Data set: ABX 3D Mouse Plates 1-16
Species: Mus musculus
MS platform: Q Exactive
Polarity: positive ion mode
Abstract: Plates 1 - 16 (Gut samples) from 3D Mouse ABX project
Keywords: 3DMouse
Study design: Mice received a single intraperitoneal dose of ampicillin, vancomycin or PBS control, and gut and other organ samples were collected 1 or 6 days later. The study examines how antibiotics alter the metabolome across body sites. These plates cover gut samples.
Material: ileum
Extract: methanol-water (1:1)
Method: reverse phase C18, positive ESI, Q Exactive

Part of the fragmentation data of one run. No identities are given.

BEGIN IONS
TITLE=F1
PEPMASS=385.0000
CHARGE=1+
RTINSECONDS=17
86.0964 64
162.9558 293
166.0018 36
184.0127 112
201.9339 36
222.0294 999
273.0056 205
277.9942 46
291.0165 509
292.0172 39
END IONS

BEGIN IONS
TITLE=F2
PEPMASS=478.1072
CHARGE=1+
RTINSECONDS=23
99.0554 48
130.0321 48
130.0862 23
142.0860 106
147.0222 150
147.0589 26
151.9836 170
159.0582 43
173.0380 27
183.0419 52
184.0970 115
213.1239 21
259.1113 110
261.1262 27
268.0797 43
278.0636 25
293.0980 93
380.1310 999
381.1338 82
478.1084 74
END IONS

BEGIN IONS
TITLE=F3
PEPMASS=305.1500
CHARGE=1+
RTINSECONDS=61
52.9502 40
70.0655 68
128.8614 54
185.0581 476
191.8017 49
242.7303 60
257.1275 118
259.1432 999
END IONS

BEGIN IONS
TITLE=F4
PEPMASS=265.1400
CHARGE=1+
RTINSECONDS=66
57.0592 45
69.0702 53
189.0442 122
191.0601 273
203.0592 77
208.8839 56
211.0244 59
230.0723 80
232.0869 316
234.1030 999
259.0978 113
261.1141 259
263.1295 763
END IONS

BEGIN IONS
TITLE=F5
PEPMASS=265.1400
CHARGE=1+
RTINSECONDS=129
68.9745 102
95.0856 164
166.0371 145
166.8636 133
191.0609 284
226.8935 177
230.0715 116
230.1934 122
232.0879 222
234.0831 138
234.1023 999
234.7464 131
261.1117 126
263.1297 889
END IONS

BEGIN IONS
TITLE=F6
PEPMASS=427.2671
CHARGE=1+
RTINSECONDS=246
70.0655 117
84.0810 107
91.9265 48
110.0722 62
129.1018 67
153.9561 73
168.9220 66
221.8816 58
324.6798 63
427.2669 999
END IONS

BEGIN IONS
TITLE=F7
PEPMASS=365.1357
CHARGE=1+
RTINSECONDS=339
70.0655 82
81.0702 128
95.1055 77
123.0442 174
134.9991 68
138.0548 160
189.1216 79
202.1078 100
257.3039 77
289.0645 89
347.2591 127
365.1362 999
END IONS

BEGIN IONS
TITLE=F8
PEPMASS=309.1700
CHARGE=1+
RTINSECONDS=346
51.3884 28
52.8106 27
54.6083 26
54.7353 28
56.9653 45
67.5343 28
82.7272 33
88.1567 27
136.6419 28
217.7225 30
291.1634 194
309.1733 999
END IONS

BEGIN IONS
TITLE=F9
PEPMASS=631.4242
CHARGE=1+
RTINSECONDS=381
86.0966 22
317.1791 396
318.1823 38
335.1896 999
336.1931 87
353.2010 160
END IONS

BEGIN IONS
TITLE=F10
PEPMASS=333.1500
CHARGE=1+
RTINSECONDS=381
55.9348 44
72.9373 52
90.9478 76
93.0700 59
164.9998 56
180.9946 45
189.0363 44
201.0360 77
203.0526 78
213.0368 47
215.0536 101
227.0534 80
229.0680 48
255.0836 45
275.0723 91
279.0836 49
281.0981 195
283.1144 334
285.1296 105
329.1192 174
331.1358 784
333.1511 999
END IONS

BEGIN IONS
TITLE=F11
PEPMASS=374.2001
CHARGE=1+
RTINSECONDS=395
333.1739 704
351.1844 999
369.1956 259
END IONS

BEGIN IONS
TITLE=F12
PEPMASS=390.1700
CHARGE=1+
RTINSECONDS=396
124.9690 59
138.0708 55
180.7931 58
243.2165 63
270.3052 68
315.1631 123
329.1179 81
345.9413 65
349.1482 573
367.1573 999
368.1612 91
END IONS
